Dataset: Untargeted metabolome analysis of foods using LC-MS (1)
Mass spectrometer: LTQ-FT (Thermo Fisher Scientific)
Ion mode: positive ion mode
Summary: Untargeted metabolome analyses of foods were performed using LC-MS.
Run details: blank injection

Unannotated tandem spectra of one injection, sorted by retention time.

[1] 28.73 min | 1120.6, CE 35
[1051.5,100];
[558.0,91];
[819.1,71];
[801.3,66]

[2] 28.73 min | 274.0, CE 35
[255.3,100];
[232.8,83];
[257.1,67];
[217.1,58];
[137.0,48];
[185.0,43];
[228.2,41];
[215.3,34];
[202.3,34];
[203.2,32]

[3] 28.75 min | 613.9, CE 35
[519.8,100];
[276.5,12]

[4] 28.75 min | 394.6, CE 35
[377.1,100];
[336.5,66];
[376.3,48];
[356.7,36];
[349.1,35];
[293.1,31];
[370.8,29];
[350.1,27];
[353.7,22];
[260.4,18]

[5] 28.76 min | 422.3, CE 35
[391.1,100];
[404.2,29];
[188.8,11];
[412.9,6];
[380.6,6];
[405.4,6];
[341.8,5];
[377.3,4];
[242.8,3]

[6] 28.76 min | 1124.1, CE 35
[858.9,100];
[383.3,92];
[1106.5,74];
[879.0,61];
[584.3,31];
[656.2,22];
[814.9,17]

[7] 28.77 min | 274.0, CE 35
[246.4,100];
[256.3,99];
[233.0,86];
[264.7,82];
[218.2,65];
[228.1,42];
[257.0,28];
[250.4,26];
[237.2,19]

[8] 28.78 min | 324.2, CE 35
[268.2,100];
[212.1,4]

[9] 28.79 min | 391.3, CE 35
[279.9,100];
[167.1,38];
[149.1,35];
[278.8,32];
[224.4,14];
[261.5,13];
[316.6,13];
[113.7,11];
[378.6,10];
[221.1,5]

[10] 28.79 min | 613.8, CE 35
[467.0,100];
[181.9,29];
[507.2,26]

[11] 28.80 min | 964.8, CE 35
[750.0,100]

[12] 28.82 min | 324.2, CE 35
[268.2,100];
[212.1,3]

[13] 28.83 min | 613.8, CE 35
[580.8,100];
[567.4,29]

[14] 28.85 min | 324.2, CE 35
[268.1,100];
[212.1,3]

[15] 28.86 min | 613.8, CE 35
[567.8,100];
[595.1,100];
[209.7,82];
[220.6,72];
[568.4,48];
[588.5,45]

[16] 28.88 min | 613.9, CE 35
[591.2,100];
[575.4,21];
[583.4,17]

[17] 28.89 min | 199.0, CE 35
[181.2,100];
[157.9,96];
[94.9,36];
[99.8,32];
[163.1,30];
[83.0,24];
[136.1,18];
[110.9,12];
[69.0,11];
[175.6,7]

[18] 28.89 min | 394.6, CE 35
[385.8,100];
[351.0,85];
[388.8,52];
[354.0,43];
[292.7,40];
[348.2,23]

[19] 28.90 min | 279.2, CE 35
[205.0,100];
[149.1,18];
[261.1,13];
[167.0,11];
[237.7,9];
[249.4,7];
[223.2,7];
[208.9,6];
[112.7,4];
[251.4,4]

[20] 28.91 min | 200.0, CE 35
[158.8,100];
[154.0,8];
[95.1,2]

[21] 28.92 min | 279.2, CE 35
[204.9,100];
[149.0,22];
[255.9,9];
[166.9,9];
[237.9,8];
[252.0,5];
[173.0,4];
[123.0,4];
[261.3,4];
[222.9,3]

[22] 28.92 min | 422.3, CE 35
[226.0,100];
[391.6,60];
[354.9,42];
[408.5,30]

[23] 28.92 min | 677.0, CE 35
[676.6,100];
[640.9,96];
[272.5,64];
[658.0,45];
[648.5,34];
[537.3,33];
[420.2,18]

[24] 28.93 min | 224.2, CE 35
[207.1,100];
[182.9,96];
[208.1,13];
[206.0,13];
[200.7,12];
[211.7,10];
[203.3,7];
[126.5,4];
[180.2,3];
[165.0,3]

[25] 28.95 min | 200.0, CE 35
[158.9,100];
[176.5,8]

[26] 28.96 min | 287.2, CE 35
[245.9,100];
[269.2,62];
[225.0,44];
[223.0,22];
[199.0,21];
[264.0,19];
[227.1,16];
[278.0,15];
[207.2,13];
[175.0,13]

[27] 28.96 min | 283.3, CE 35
[265.3,100];
[241.7,69];
[247.2,52];
[120.9,17];
[193.3,11];
[137.2,9];
[149.1,8];
[273.8,7];
[222.7,7];
[108.9,7]

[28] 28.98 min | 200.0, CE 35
[158.9,100];
[182.1,12];
[109.0,10];
[84.0,6];
[176.7,5];
[110.0,3]

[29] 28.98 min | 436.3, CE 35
[391.2,100];
[418.0,21];
[419.3,16];
[230.2,15];
[191.2,13];
[394.7,11];
[241.2,6];
[387.1,3]

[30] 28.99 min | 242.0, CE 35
[200.9,100];
[214.1,17];
[218.6,17];
[203.9,5];
[83.1,5];
[124.2,3]

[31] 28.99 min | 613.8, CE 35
[457.6,100];
[316.5,74];
[271.1,72];
[599.7,23];
[555.5,21];
[578.8,21]

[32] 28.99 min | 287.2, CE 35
[269.3,100];
[245.4,99];
[176.9,79];
[225.0,67];
[222.9,60];
[199.3,48];
[149.0,46];
[174.8,40];
[147.4,38];
[209.4,36]

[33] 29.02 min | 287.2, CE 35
[225.0,100];
[269.0,76];
[259.1,76];
[246.0,67];
[174.9,51];
[223.0,40];
[180.8,34];
[239.7,30];
[245.3,26];
[199.1,25]

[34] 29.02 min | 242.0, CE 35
[200.9,100];
[205.7,25];
[224.1,15];
[218.7,10];
[241.9,8];
[202.0,5];
[139.7,5];
[141.1,5];
[214.0,4];
[198.1,3]

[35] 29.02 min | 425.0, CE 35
[367.4,100];
[406.6,26];
[368.9,19];
[126.7,16];
[218.9,12]

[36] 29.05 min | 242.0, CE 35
[200.9,100];
[214.7,16];
[205.1,11];
[170.2,8];
[86.2,7];
[224.0,7]

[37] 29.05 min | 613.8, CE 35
[584.5,100];
[591.9,78];
[533.0,66];
[594.3,57];
[568.0,55];
[485.1,49];
[554.9,45];
[611.7,45];
[595.9,37];
[567.1,27]

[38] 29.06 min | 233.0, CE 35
[191.9,100];
[209.8,13];
[217.9,10];
[194.9,2]

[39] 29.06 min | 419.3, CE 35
[274.9,100];
[374.2,76];
[126.5,50];
[378.2,47];
[375.0,38];
[316.7,26];
[315.0,15]

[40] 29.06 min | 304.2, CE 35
[262.9,100];
[280.8,31];
[286.8,16];
[263.8,11];
[198.8,5];
[228.3,3];
[258.8,2]

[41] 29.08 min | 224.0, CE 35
[183.0,100];
[207.0,53];
[182.2,20];
[200.8,16];
[208.0,10]

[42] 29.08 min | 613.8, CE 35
[595.4,100];
[568.0,77];
[584.7,61];
[552.5,46];
[488.8,43];
[271.1,21]

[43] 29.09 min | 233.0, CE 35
[191.8,100];
[209.8,14];
[217.9,11];
[177.0,3];
[215.1,2];
[194.9,2]

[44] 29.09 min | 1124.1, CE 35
[925.7,100];
[992.0,58];
[1059.8,31]

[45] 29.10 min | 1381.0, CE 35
[638.4,100]

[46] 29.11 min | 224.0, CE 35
[182.9,100];
[207.1,88];
[178.0,10];
[158.9,4];
[221.9,4]

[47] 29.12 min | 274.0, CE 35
[233.0,100];
[258.2,31];
[255.4,26];
[245.4,22];
[253.4,20];
[231.1,20];
[256.5,19];
[163.1,18];
[203.0,15];
[229.2,14]

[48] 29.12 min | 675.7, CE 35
[662.3,100];
[392.8,90];
[661.0,33]

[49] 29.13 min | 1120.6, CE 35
[990.2,100]

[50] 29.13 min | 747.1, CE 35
[254.6,100]

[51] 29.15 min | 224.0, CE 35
[183.0,100];
[207.1,43];
[200.6,17];
[177.7,15];
[204.0,12];
[140.0,9];
[208.0,4]

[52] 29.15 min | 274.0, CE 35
[233.0,100];
[256.9,84];
[256.3,67];
[255.6,65];
[225.1,59];
[242.9,27];
[248.1,22];
[259.0,17];
[141.0,16];
[239.3,14]

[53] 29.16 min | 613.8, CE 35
[591.2,100];
[329.2,88];
[595.3,50];
[429.3,44];
[578.4,41];
[568.1,29]

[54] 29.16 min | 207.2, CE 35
[151.0,100];
[133.0,46];
[144.9,41];
[88.9,16];
[166.0,10];
[161.1,10];
[189.0,6];
[178.9,6];
[186.3,4];
[190.1,3]

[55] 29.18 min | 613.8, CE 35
[571.2,100];
[613.5,89];
[594.2,57];
[523.0,44]

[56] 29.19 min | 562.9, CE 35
[233.8,100];
[527.1,81];
[521.7,38]

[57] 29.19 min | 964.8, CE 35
[946.7,100];
[650.9,93];
[412.8,77];
[662.6,60];
[964.6,51]

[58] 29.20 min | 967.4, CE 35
[958.8,100];
[319.6,71];
[913.9,11]

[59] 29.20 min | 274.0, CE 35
[233.1,100];
[255.2,93];
[256.4,48];
[245.5,21];
[201.8,12];
[250.2,8]

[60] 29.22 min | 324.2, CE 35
[268.2,100];
[212.0,2]

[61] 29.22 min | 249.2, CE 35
[172.9,100];
[116.9,19];
[231.0,17];
[175.1,14];
[114.7,12];
[100.8,7];
[123.0,6];
[220.3,4];
[203.1,4];
[207.9,4]

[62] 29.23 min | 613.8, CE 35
[604.9,100];
[600.0,47];
[590.8,36];
[573.0,17]

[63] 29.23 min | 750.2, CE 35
[369.3,100]

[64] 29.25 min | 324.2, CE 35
[268.2,100];
[212.2,4]

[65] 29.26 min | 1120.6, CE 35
[577.6,100];
[656.2,68];
[326.1,30]

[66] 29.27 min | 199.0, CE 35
[97.0,100];
[121.0,85];
[158.0,70];
[82.9,56];
[156.2,33];
[181.0,31];
[163.0,26];
[110.9,26];
[108.9,26];
[128.1,24]

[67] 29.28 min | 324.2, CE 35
[268.2,100];
[212.0,4]

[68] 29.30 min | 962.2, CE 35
[897.8,100];
[255.6,94]

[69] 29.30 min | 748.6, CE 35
[735.6,100]

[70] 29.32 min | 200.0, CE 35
[158.8,100];
[182.1,6];
[169.4,3];
[176.9,2];
[98.1,2]

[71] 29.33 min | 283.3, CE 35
[265.2,100];
[247.2,17];
[139.1,11];
[171.0,10];
[199.1,10];
[241.7,8];
[213.2,6];
[185.1,6];
[262.1,6];
[280.8,5]

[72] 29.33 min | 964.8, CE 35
[679.8,100];
[928.7,73]

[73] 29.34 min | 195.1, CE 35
[138.0,100];
[133.0,19];
[144.0,10];
[177.2,8];
[166.9,6];
[153.9,6];
[165.0,5];
[163.1,2]

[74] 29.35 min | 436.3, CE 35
[391.1,100];
[414.9,9];
[178.5,5];
[211.1,4];
[417.9,2];
[394.3,2]

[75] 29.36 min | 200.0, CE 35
[158.9,100];
[182.1,7];
[114.2,3];
[121.9,2];
[126.0,2];
[190.5,2];
[114.8,2]

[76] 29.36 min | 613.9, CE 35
[595.8,100];
[451.5,33];
[554.5,13]

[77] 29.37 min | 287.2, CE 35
[203.3,100];
[198.9,90];
[278.0,76];
[186.7,67];
[269.4,67];
[271.1,61];
[246.0,58];
[185.0,57];
[188.7,54];
[210.0,53]

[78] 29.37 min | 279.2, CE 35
[204.8,100];
[167.0,24];
[149.0,17];
[204.2,15];
[261.4,8];
[235.2,6];
[251.1,5];
[202.8,5];
[201.0,5];
[221.2,3]

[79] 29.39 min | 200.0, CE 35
[158.8,100]

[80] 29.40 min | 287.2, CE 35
[269.1,100];
[246.0,64];
[226.6,61];
[267.1,56];
[199.1,28];
[259.0,24];
[206.7,20];
[251.0,20];
[199.9,20];
[147.2,18]

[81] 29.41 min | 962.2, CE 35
[751.0,100]

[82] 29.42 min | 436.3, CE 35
[391.1,100];
[279.1,3];
[417.9,3];
[419.4,2];
[354.1,2]

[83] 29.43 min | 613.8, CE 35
[416.4,100];
[572.6,84];
[577.5,80];
[517.1,57];
[595.0,40];
[596.0,37];
[505.0,27];
[555.8,25]

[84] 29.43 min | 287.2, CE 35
[269.0,100];
[199.0,87];
[246.0,67];
[175.0,63];
[185.1,62];
[244.8,52];
[229.2,42];
[224.8,33];
[111.2,28];
[191.1,26]

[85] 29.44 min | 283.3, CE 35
[265.2,100];
[247.1,39];
[177.0,22];
[271.1,11];
[149.1,11];
[241.7,10];
[107.1,8];
[109.2,8];
[135.1,7];
[167.2,6]

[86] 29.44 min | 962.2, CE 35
[917.9,100];
[301.6,71];
[547.8,38]

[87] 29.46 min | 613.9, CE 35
[567.9,100];
[596.5,66];
[504.8,60];
[499.9,45]

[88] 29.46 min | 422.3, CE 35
[391.0,100];
[404.2,12];
[422.7,8];
[405.1,5];
[148.8,4];
[380.4,4];
[381.8,4];
[260.7,4];
[379.3,3];
[408.1,2]

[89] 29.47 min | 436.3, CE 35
[391.7,100];
[392.4,82];
[406.8,64];
[400.1,30];
[179.1,28];
[395.7,24];
[419.0,14];
[369.9,10]

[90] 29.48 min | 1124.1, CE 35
[1030.3,100];
[925.0,25];
[917.0,18];
[716.4,16]

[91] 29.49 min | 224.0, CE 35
[182.9,100];
[207.0,56];
[200.8,37];
[205.9,24];
[180.0,17];
[208.1,17]

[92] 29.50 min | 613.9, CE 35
[613.9,100];
[586.6,18]

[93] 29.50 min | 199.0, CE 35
[157.7,100];
[100.0,90];
[181.2,88];
[83.0,44];
[97.1,38];
[121.0,38];
[96.3,38];
[85.1,30];
[69.0,28];
[94.7,26]

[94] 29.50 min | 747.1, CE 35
[725.9,100];
[729.3,97];
[724.7,92];
[710.9,53];
[700.7,53];
[712.1,45];
[728.5,38];
[589.9,33];
[738.6,20];
[498.9,18]

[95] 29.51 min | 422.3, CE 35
[391.1,100];
[357.2,16];
[380.7,7];
[422.4,6];
[330.2,6];
[278.1,5];
[279.2,5];
[313.3,3]

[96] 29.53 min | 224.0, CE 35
[182.9,100];
[207.1,35];
[200.9,9];
[206.4,5];
[204.0,4];
[177.7,3];
[203.4,2]

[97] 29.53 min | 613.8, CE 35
[576.5,100];
[604.6,60];
[586.7,49];
[595.9,44];
[508.9,32];
[590.0,26];
[572.5,15]

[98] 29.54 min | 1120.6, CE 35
[324.0,100];
[565.4,45];
[753.8,17];
[891.8,17]

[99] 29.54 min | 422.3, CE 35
[391.3,100];
[346.0,11]

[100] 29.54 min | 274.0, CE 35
[232.0,100];
[218.2,50];
[232.8,48];
[204.9,38];
[253.4,34];
[256.1,17]
